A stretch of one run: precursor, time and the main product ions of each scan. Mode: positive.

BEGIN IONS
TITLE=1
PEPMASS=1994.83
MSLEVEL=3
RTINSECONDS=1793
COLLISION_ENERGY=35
1912.3057 154
1913.4082 140
1919.2981 175
1957.4397 161
1965.9927 246
1969.1628 362
1973.4253 129
1974.1704 232
1980.3892 999
1984.1157 185
1985.7129 156
1987.3665 238
1988.2090 184
1992.8655 244
END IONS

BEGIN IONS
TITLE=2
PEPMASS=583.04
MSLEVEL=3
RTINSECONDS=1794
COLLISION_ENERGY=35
226.3299 180
254.3249 396
258.3871 164
355.3732 261
382.5350 307
454.3506 211
483.6900 716
502.4139 744
519.4601 200
526.1962 373
556.8633 317
562.8655 616
571.5681 999
573.7538 494
END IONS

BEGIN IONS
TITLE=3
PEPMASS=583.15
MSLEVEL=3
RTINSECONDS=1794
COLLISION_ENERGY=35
194.7923 187
235.3762 177
365.3494 127
439.2909 157
483.5983 137
526.4636 112
548.6981 86
550.4053 502
562.4874 999
565.0990 460
567.8845 207
571.4064 576
574.2163 378
576.9257 402
END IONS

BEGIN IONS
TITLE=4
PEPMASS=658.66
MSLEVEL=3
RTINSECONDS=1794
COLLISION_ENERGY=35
487.8218 92
501.0405 67
540.1765 172
573.2886 110
583.3163 413
596.2256 415
620.6419 475
621.5940 999
647.4625 971
END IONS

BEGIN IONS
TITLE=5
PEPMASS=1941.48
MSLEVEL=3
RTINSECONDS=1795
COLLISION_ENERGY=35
1851.2363 185
1863.1641 414
1868.0403 720
1871.8271 569
1889.8523 191
1891.1604 517
1900.3447 320
1905.5283 403
1907.7551 231
1917.4192 342
1920.9473 529
1925.6462 999
1936.6521 353
1938.2119 176
END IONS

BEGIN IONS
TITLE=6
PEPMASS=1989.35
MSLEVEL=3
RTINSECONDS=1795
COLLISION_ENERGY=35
1843.9170 310
1882.7937 181
1908.4470 159
1918.7478 169
1926.2449 378
1938.2483 974
1941.4270 135
1942.8396 195
1948.2632 198
1973.9768 150
1979.2048 190
1981.2546 207
1983.6792 999
1985.5881 626
END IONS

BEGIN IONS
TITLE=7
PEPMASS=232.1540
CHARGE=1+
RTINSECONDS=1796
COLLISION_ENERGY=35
84.9430 265
173.0568 999
190.8536 51
END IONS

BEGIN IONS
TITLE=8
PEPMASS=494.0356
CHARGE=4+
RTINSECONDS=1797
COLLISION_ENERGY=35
465.7182 202
550.1783 142
583.0811 999
1850.3992 135
1909.7965 107
1936.9553 500
1938.3645 276
1940.9124 146
1945.7706 150
1946.9554 124
1954.1154 226
1956.0061 91
1967.3528 409
1975.1750 420
END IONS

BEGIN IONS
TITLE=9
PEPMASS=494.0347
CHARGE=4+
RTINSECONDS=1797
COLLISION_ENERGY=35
437.2780 137
465.6592 205
549.9089 170
582.7315 418
583.3697 572
1873.0221 99
1925.6940 460
1943.1667 96
1951.5212 424
1953.6398 462
1957.0411 72
1962.9733 221
1973.5886 228
1975.1100 999
END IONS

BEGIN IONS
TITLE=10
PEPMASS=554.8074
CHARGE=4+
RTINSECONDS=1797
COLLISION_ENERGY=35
526.6951 175
583.0930 302
620.6387 315
1869.1556 226
1910.6633 358
1914.2211 169
1917.6257 358
1928.5764 303
1957.2874 508
1968.4729 141
1980.9817 277
1992.7540 633
1994.7089 163
1998.6150 999
END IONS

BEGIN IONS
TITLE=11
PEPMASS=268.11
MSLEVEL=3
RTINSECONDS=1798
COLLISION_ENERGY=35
212.1579 999
252.0621 54
END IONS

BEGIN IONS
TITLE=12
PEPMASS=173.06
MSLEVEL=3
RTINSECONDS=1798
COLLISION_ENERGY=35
84.9924 999
154.9131 31
END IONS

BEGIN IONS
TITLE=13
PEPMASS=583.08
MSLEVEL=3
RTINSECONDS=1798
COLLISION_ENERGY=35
423.5696 529
507.0845 543
508.0143 612
519.5023 784
526.1414 682
526.8282 634
534.1453 821
535.4152 673
539.2002 378
544.1088 474
544.8409 603
549.9618 999
562.0264 477
571.3259 705
END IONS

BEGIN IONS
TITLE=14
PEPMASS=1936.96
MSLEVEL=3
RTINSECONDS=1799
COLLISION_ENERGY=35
1791.3911 40
1813.0425 52
1858.6208 41
1868.9143 44
1875.6260 70
1894.1704 101
1896.1238 126
1904.8240 64
1913.5325 62
1915.2349 49
1921.2412 999
1925.5676 81
1928.9236 779
1933.9172 44
END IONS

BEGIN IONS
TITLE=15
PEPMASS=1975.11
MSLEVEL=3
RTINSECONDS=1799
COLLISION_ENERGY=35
1901.9873 279
1912.2466 102
1921.0098 326
1931.8975 148
1932.8079 100
1942.6438 124
1950.8977 211
1957.1877 140
1958.2971 122
1960.4426 106
1962.6960 310
1965.6624 241
1967.6514 108
1972.8999 999
END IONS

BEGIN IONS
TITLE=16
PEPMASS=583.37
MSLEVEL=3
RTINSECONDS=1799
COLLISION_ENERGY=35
355.3294 110
356.3038 135
483.7332 162
507.2297 169
519.5665 125
520.4070 142
534.5118 167
539.9008 307
540.6463 589
544.0430 85
544.9308 133
554.1783 329
567.8660 196
571.1082 999
END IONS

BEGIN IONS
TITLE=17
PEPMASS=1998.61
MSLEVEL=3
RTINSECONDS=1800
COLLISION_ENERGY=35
1902.2998 522
1905.8499 209
1919.4998 178
1926.9622 360
1956.4048 999
1961.1033 140
1961.7551 443
1970.5608 270
1976.3840 718
1978.4646 262
1984.3264 138
1985.1477 152
1993.0906 531
1994.6494 305
END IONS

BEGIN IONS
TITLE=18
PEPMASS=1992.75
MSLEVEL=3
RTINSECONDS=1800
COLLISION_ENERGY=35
1833.6594 359
1869.0266 551
1885.2695 437
1928.7991 331
1931.5149 337
1947.4392 595
1953.1560 352
1957.1455 357
1960.4912 999
1965.2288 356
1971.3496 746
1972.8105 585
1976.1877 818
1978.5645 381
END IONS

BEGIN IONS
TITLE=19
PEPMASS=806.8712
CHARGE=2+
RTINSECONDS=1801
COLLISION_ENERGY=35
535.4519 353
557.9816 247
610.9969 287
686.8954 344
723.5653 261
727.5797 317
740.5045 865
745.5004 700
746.3585 473
781.6949 335
788.0685 369
798.2451 999
1338.6429 257
1466.7623 297
END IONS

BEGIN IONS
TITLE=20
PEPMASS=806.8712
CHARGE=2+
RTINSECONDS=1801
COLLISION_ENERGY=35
611.2416 441
623.4644 310
678.3692 692
740.3868 557
745.6041 999
746.6600 461
789.7650 490
798.3098 550
856.5557 283
873.9329 261
1234.5583 294
1467.1294 353
1467.9324 340
1484.6971 280
END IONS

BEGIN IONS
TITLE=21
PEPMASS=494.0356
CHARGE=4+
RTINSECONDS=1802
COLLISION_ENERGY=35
437.4839 220
465.8304 80
549.8453 61
582.9930 999
583.6668 245
1804.7548 164
1928.5326 76
1934.6227 46
1948.8293 62
1953.7452 116
1957.1345 73
1958.7220 107
1959.3708 57
1974.6008 158
END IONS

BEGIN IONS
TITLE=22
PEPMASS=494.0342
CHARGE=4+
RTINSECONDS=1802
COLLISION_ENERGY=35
412.7291 76
437.5296 153
465.7035 186
549.9855 259
583.0384 999
1906.5131 81
1918.4734 112
1942.6019 131
1946.4602 163
1949.8458 183
1961.7772 321
1964.1716 76
1967.8646 205
1971.5172 202
END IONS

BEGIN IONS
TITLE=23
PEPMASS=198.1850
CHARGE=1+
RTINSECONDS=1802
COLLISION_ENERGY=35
70.9305 404
82.9722 999
93.0984 395
94.9388 300
96.9874 334
100.0188 299
107.0534 395
109.9159 220
111.1492 622
113.9514 555
115.0596 202
138.8619 281
162.8392 231
179.9685 927
END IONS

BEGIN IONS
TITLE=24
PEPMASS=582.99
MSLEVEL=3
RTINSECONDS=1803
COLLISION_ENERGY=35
454.5100 171
504.7102 175
512.5688 247
520.0162 428
526.2509 999
530.9373 194
540.3655 280
549.9909 975
561.7895 185
563.4672 157
568.0569 267
571.5193 845
572.2820 262
573.4915 835
END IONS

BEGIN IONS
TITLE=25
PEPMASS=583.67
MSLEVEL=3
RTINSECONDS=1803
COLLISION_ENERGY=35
244.1730 52
338.5034 177
357.4557 60
365.7945 80
382.2584 92
448.9684 69
526.8138 207
539.7510 351
540.8182 383
545.6924 43
571.7094 865
574.2028 999
END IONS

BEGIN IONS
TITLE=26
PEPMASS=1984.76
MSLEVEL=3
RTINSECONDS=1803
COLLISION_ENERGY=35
1890.1924 253
1901.2451 351
1919.2009 229
1928.4983 249
1933.7261 843
1934.8953 795
1937.4072 723
1944.1858 502
1949.6711 344
1959.2942 777
1961.5989 465
1963.0952 734
1964.3032 999
1969.2385 284
END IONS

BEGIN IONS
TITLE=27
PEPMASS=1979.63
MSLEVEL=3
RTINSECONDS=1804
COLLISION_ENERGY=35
1878.0283 81
1907.6365 113
1932.3347 159
1935.0750 315
1944.7205 217
1948.4004 198
1951.3572 137
1957.4148 306
1959.4319 176
1961.4038 195
1962.3157 200
1964.6482 431
1968.3865 999
1972.8679 206
END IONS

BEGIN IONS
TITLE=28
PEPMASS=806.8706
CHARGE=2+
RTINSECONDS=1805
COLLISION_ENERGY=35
407.1434 155
535.5070 285
611.4069 299
617.3278 172
723.4156 161
740.4947 232
745.4734 999
790.2170 185
798.4692 727
856.7111 263
873.6852 267
874.6442 158
1234.4946 231
1466.8896 187
END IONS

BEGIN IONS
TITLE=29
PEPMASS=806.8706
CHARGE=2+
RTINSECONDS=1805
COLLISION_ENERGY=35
407.3536 199
535.4378 230
536.3628 217
623.7226 249
740.3262 361
745.5953 999
746.5515 309
789.3729 258
798.2455 640
799.0955 360
851.3755 228
856.5468 200
873.5806 316
1234.6212 399
END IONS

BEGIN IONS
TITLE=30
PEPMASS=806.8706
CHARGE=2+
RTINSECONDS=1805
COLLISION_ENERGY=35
448.6190 354
535.3128 208
611.4349 266
679.1954 237
741.3311 488
745.5928 688
746.4305 980
790.6141 212
798.7776 999
855.5085 241
949.7525 359
1002.3587 308
1235.0760 264
1235.9054 514
END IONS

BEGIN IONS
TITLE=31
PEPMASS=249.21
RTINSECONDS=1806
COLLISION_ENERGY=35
114.0394 23
114.8752 336
132.9219 28
172.9473 999
193.0785 149
213.1026 70
231.0920 247
240.1378 30
END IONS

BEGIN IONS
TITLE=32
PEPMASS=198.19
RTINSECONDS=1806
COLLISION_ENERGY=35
66.9709 194
68.8792 198
71.9255 223
78.8692 254
82.9151 587
94.9164 458
97.0076 999
99.9042 245
107.0111 737
108.8619 332
113.8646 400
120.9306 530
157.0235 263
179.9637 224
END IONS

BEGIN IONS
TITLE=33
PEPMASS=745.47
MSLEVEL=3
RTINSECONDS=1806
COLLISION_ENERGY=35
201.5911 25
367.6296 27
422.2064 115
535.4730 70
599.7484 172
617.4996 999
618.5150 27
658.3937 82
676.2524 32
711.6241 88
727.2746 417
728.6711 145
733.1420 46
END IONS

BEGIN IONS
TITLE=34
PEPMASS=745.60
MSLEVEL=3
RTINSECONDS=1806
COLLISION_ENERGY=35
367.2493 189
513.1614 173
530.1509 134
599.3549 353
600.4761 220
617.5814 999
618.5620 365
694.7411 769
711.5131 157
712.9604 92
727.7924 431
728.6905 260
END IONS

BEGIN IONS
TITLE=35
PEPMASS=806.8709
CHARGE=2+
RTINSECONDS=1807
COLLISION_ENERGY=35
535.3255 327
611.4290 269
623.1979 293
678.2137 205
723.2316 263
740.4451 352
745.5159 999
746.6163 497
798.2875 474
799.0013 208
873.5943 166
1002.6360 367
1466.6522 189
1467.6302 211
END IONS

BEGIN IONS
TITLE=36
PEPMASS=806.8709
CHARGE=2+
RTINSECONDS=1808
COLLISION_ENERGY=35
535.4734 205
599.5097 199
611.3029 302
678.3165 299
723.4169 236
727.2846 214
740.3236 689
745.5300 999
746.7109 405
798.1680 470
798.8160 394
1234.7312 183
1466.9647 245
1467.7490 254
END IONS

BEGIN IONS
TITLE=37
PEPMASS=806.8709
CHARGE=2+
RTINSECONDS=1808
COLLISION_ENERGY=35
535.6696 561
597.5984 275
611.2133 629
612.4583 780
679.1130 266
688.5732 406
723.3307 337
727.7587 338
740.3789 647
745.4940 346
746.6718 999
799.2770 719
874.6546 376
1467.6154 408
END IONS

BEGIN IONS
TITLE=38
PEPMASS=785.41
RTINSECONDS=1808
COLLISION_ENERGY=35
269.2681 75
368.2913 124
439.3881 214
509.1498 100
524.2518 493
550.5250 55
552.3531 999
592.0364 102
609.4105 105
660.8683 288
680.4877 175
744.8604 352
767.2814 203
768.4887 82
END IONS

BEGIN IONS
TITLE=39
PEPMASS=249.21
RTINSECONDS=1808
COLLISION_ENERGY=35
100.9047 80
114.8979 409
116.9057 41
135.0661 37
158.9160 30
172.8282 999
174.9369 73
202.9802 87
231.2145 75
END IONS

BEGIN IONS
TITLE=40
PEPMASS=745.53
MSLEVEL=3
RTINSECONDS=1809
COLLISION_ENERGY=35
367.2698 999
470.2441 649
530.2054 394
571.3476 375
599.7140 412
617.2819 932
617.8887 330
727.5704 226
728.6653 712
END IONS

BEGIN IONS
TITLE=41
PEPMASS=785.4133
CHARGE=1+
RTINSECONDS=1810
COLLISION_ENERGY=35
297.1707 87
368.2332 185
383.9443 84
439.4614 355
481.4114 143
524.1731 144
534.4665 305
550.2549 273
552.3773 727
662.3527 188
680.4721 999
698.5981 127
767.5836 89
769.8702 130
END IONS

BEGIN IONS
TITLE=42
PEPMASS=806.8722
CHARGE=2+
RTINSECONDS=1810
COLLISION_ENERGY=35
595.0435 326
679.1472 409
724.6266 372
740.3831 353
745.3561 327
790.5782 971
798.9056 308
858.7372 358
874.2421 999
875.4251 287
1064.3965 764
1078.4462 502
1434.6000 303
1439.4655 289
END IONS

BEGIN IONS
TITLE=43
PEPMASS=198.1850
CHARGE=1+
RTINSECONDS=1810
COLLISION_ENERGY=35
81.0318 296
83.0028 146
97.0582 535
100.1315 161
106.9103 999
111.0030 225
121.1184 439
128.1254 374
139.0649 175
141.0024 131
156.8623 191
161.0683 213
162.9103 326
180.0434 567
END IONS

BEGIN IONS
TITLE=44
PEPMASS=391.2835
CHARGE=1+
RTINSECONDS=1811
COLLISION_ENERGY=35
148.9841 999
149.9773 460
167.0576 253
262.2415 57
279.0839 781
280.1142 440
318.2708 430
333.2605 366
341.2594 116
353.7265 58
374.1967 34
375.6535 106
END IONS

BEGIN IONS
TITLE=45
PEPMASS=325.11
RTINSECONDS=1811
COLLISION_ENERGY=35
163.0070 40
213.1948 31
268.1475 274
269.2072 999
271.1904 53
307.2291 42
END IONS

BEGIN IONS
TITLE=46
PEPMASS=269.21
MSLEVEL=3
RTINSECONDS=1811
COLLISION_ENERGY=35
212.0149 285
213.0455 999
213.7001 135
END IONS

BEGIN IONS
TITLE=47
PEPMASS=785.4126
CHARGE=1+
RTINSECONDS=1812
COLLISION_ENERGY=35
394.2605 104
411.4702 88
439.3256 418
507.3143 122
512.2347 80
524.4586 214
550.3217 93
552.3981 999
617.1539 83
652.3412 141
663.4678 95
680.4534 777
750.4921 84
767.4666 377
END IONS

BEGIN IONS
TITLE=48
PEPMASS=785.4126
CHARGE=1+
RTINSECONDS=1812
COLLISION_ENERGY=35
384.8805 201
440.2917 284
481.3015 265
508.5677 245
509.4974 352
524.4857 690
525.3112 196
552.4902 266
553.5737 999
619.2176 181
664.4657 303
680.4113 347
681.6319 579
768.7680 284
END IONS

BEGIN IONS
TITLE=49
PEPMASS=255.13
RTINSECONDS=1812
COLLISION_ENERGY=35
237.1092 999
END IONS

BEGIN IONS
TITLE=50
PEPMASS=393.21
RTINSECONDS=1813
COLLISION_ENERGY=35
340.7672 23
368.3289 48
375.0670 26
375.8980 70
384.2426 999
384.8509 64
END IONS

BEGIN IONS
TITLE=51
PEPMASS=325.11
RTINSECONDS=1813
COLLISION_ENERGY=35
212.1081 28
268.1242 999
269.2626 977
270.9169 60
279.1259 22
288.6971 83
307.0308 27
END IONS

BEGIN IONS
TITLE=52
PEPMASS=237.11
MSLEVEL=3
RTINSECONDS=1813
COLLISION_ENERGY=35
93.6727 21
175.1506 999
179.1855 20
219.0845 472
225.3197 81
END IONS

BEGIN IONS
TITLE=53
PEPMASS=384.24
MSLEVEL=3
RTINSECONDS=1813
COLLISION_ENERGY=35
199.3583 76
270.5877 65
329.5201 59
340.4608 33
348.7958 98
349.4347 30
368.2534 136
375.8452 999
END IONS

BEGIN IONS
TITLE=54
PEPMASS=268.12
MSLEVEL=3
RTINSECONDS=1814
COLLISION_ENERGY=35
212.1328 999
251.9681 42
END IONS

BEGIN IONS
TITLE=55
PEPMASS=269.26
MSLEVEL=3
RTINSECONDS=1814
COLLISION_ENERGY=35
130.2539 28
134.1545 24
166.9939 30
185.0946 45
211.9948 557
213.2285 999
252.0758 42
253.2037 168
END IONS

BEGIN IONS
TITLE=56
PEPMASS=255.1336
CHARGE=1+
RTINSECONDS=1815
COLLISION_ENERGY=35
237.1660 999
END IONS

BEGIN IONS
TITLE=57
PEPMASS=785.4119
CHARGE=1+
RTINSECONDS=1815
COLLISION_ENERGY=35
297.2988 136
368.1906 161
439.2859 534
481.4265 150
524.3325 131
525.2538 86
551.4413 326
552.4406 316
553.3987 607
618.6465 186
659.9821 480
680.1387 85
681.3066 999
768.2883 307
END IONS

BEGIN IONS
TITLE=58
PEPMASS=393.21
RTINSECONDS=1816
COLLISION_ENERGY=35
149.0722 31
215.9914 48
281.1612 20
329.9175 39
340.6595 226
375.2925 116
376.3729 38
378.0305 88
384.2726 999
384.9466 33
END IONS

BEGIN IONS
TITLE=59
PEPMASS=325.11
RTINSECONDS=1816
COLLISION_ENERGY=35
201.1883 22
212.1423 70
253.1392 32
268.2690 739
269.2387 999
270.8373 36
289.0891 103
307.1756 50
END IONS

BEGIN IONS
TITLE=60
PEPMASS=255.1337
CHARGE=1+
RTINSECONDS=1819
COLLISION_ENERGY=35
237.0687 999
END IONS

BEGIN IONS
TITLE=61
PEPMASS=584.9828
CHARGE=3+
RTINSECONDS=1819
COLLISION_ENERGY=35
470.4247 22
533.2431 30
537.8818 999
566.1240 89
624.6555 49
723.1406 26
806.1127 167
1416.1908 33
1531.5338 20
1702.0549 23
END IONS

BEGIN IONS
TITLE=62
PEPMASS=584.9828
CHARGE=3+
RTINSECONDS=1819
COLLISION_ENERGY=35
497.9655 54
532.1126 66
533.9763 37
537.8886 999
539.0953 48
556.2263 31
576.5480 38
657.4777 79
693.8326 35
722.2637 40
806.1525 188
1597.2089 39
1669.8668 60
1744.7966 72
END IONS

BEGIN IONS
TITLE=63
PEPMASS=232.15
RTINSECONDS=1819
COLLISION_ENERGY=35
84.9155 290
173.0464 999
190.9148 37
END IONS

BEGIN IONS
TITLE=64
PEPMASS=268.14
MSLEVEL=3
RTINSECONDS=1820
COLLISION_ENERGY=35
212.1630 999
END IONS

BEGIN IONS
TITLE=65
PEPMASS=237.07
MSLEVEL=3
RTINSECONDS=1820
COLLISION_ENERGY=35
158.3106 51
175.0925 999
192.2522 34
219.0073 383
END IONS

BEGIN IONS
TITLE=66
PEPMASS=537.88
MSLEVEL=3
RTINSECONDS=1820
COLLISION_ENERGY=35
222.3048 357
372.2703 628
481.1184 659
493.4894 999
525.7101 640
END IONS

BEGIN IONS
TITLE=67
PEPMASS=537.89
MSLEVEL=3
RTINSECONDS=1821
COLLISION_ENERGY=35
226.1432 468
296.9982 302
368.5671 889
482.8990 999
490.7072 467
494.2206 296
499.2614 746
502.4586 829
END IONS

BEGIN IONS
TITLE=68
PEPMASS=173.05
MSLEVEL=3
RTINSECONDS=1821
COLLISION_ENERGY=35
84.8760 999
154.5025 29
END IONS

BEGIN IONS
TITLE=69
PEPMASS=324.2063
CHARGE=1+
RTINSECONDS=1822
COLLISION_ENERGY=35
268.2227 999
END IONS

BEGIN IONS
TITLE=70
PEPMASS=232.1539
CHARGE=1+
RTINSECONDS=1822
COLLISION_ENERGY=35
144.0072 23
173.0445 999
END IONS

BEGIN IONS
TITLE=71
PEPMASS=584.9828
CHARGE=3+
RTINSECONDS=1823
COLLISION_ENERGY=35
498.5098 31
533.5533 47
537.8185 999
538.7799 39
540.7493 40
562.0383 26
619.2256 42
622.3949 29
626.4383 78
721.8867 44
746.7851 26
806.1154 86
806.7526 62
1732.9208 28
END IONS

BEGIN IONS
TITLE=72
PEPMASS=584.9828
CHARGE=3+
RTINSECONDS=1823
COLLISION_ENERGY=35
488.7785 31
498.1066 71
533.4464 47
537.9048 999
538.6068 99
539.9468 46
552.9768 36
566.0722 25
623.0132 25
626.6375 49
722.5932 96
759.3832 67
806.0148 108
806.6466 54
END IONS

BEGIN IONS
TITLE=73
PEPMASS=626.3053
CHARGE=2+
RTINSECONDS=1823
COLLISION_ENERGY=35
367.3583 470
384.1725 433
495.0705 139
500.1637 142
567.9872 112
574.4513 562
710.0633 513
736.6777 171
740.5270 223
741.8056 441
769.7360 210
851.3987 155
868.3062 999
1078.3706 385
END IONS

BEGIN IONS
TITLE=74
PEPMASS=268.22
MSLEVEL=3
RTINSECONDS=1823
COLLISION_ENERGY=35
212.0899 999
252.1455 22
END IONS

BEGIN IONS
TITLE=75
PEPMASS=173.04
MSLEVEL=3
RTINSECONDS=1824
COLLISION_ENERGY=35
85.0119 999
154.7440 219
END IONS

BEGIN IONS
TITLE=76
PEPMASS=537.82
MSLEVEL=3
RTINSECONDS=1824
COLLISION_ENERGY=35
502.0253 999
END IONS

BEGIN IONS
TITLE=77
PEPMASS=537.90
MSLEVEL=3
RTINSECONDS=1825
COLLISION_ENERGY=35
169.1090 997
200.4262 239
225.4045 377
246.9870 251
449.0591 126
487.1835 228
501.8229 999
508.7171 786
END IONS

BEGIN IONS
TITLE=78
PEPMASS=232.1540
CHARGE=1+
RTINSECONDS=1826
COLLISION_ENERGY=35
84.8652 533
173.0287 999
190.9856 39
END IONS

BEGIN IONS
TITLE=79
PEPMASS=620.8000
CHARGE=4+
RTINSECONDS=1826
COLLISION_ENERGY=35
608.0140 190
612.4620 248
1835.8329 169
1932.6516 189
1941.6915 213
1948.4193 860
1951.8927 471
1957.4908 999
1977.6404 925
1981.1062 303
1983.9353 438
1992.9080 253
1994.8507 251
1999.4269 766
END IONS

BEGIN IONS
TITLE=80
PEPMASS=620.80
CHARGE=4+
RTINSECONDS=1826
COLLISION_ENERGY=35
607.9429 258
612.2904 161
1860.1234 134
1914.1285 307
1939.1119 264
1951.8678 304
1953.9845 246
1956.9403 252
1974.1244 174
1978.3146 134
1988.7850 192
1992.6481 289
1995.4603 758
1997.5769 999
END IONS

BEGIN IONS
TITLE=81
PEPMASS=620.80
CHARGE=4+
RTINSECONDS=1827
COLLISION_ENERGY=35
502.1586 95
608.0676 149
612.3904 273
1829.2565 94
1909.8898 110
1946.9236 114
1977.4806 112
1979.3962 999
1981.6775 112
1987.0802 151
1994.5841 209
1997.2069 165
1998.0699 193
1999.9319 158
END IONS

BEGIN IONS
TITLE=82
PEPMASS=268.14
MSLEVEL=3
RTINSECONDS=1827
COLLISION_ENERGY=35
212.1105 999
252.0302 87
END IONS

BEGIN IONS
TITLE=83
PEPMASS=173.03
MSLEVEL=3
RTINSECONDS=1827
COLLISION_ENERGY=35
84.8456 999
154.9838 28
END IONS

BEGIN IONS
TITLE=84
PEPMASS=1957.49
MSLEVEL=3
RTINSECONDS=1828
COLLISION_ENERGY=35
1767.6924 301
1880.7373 547
1881.9543 255
1890.4202 157
1895.9421 272
1898.2510 129
1903.8674 202
1915.9512 183
1921.8396 999
1933.4514 134
1935.1790 640
1937.9915 121
1946.1326 238
1953.0344 331
END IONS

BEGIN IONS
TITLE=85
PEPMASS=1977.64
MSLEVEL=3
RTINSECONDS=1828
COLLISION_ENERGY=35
1836.7285 55
1882.3289 121
1922.8167 69
1938.7532 83
1946.5876 50
1949.5886 71
1950.7529 169
1958.1118 167
1959.3040 172
1969.1047 175
1971.1831 999
1972.2400 79
1973.7537 141
1975.8293 58
END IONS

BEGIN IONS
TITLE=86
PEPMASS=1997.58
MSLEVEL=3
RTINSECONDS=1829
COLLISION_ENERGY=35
1887.0864 712
1888.1086 325
1895.8501 345
1937.0608 820
1955.8035 511
1970.7515 631
1976.9177 488
1979.7263 573
1981.1685 444
1984.7976 459
1985.7976 771
1989.7742 335
1992.2791 448
1993.1155 999
END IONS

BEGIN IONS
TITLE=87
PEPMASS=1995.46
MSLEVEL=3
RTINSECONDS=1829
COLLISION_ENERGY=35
1848.4146 223
1859.1731 153
1929.2998 263
1930.0496 694
1933.2571 245
1933.9368 328
1935.6284 261
1953.8625 532
1957.0767 275
1965.0203 194
1976.1648 264
1977.0120 999
1985.1855 219
1988.4973 167
END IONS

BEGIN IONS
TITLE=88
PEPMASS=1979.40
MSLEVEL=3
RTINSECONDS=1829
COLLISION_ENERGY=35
1878.4363 180
1895.0173 129
1909.6091 132
1934.9851 433
1942.3840 111
1943.8157 999
1950.4741 229
1959.6924 803
1960.7354 107
1963.4326 173
1966.0027 120
1973.1941 143
1975.8650 160
1977.1904 300
END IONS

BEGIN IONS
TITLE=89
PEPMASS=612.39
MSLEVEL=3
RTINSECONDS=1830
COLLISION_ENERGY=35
390.3633 112
416.5417 116
453.5718 209
503.3926 107
508.4194 115
526.6514 101
527.2968 152
536.3657 131
552.1324 207
569.0635 121
593.9659 98
601.3757 244
602.1659 82
603.8592 999
END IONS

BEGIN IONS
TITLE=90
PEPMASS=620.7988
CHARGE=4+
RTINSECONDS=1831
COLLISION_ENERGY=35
502.1457 243
608.0110 796
612.3336 999
740.9400 246
1894.3998 416
1900.1608 230
1921.1495 240
1925.3597 295
1938.1857 544
1951.1307 332
1973.3624 632
1988.6808 235
1995.1188 249
1999.9454 252
END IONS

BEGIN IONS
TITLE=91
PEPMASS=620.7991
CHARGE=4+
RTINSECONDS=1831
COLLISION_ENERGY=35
535.9476 230
608.1552 342
612.4050 999
697.9869 113
740.7651 118
1833.2488 151
1933.2268 112
1956.4524 285
1959.3856 136
1972.9620 145
1974.8435 146
1994.3767 227
1995.5453 114
1997.5751 413
END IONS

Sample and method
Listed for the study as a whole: food metagenome, blank sample
Instrument: LTQ-FT (Thermo Fisher Scientific)
Sample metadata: organism: food metagenome; food: Liquid milk
Project: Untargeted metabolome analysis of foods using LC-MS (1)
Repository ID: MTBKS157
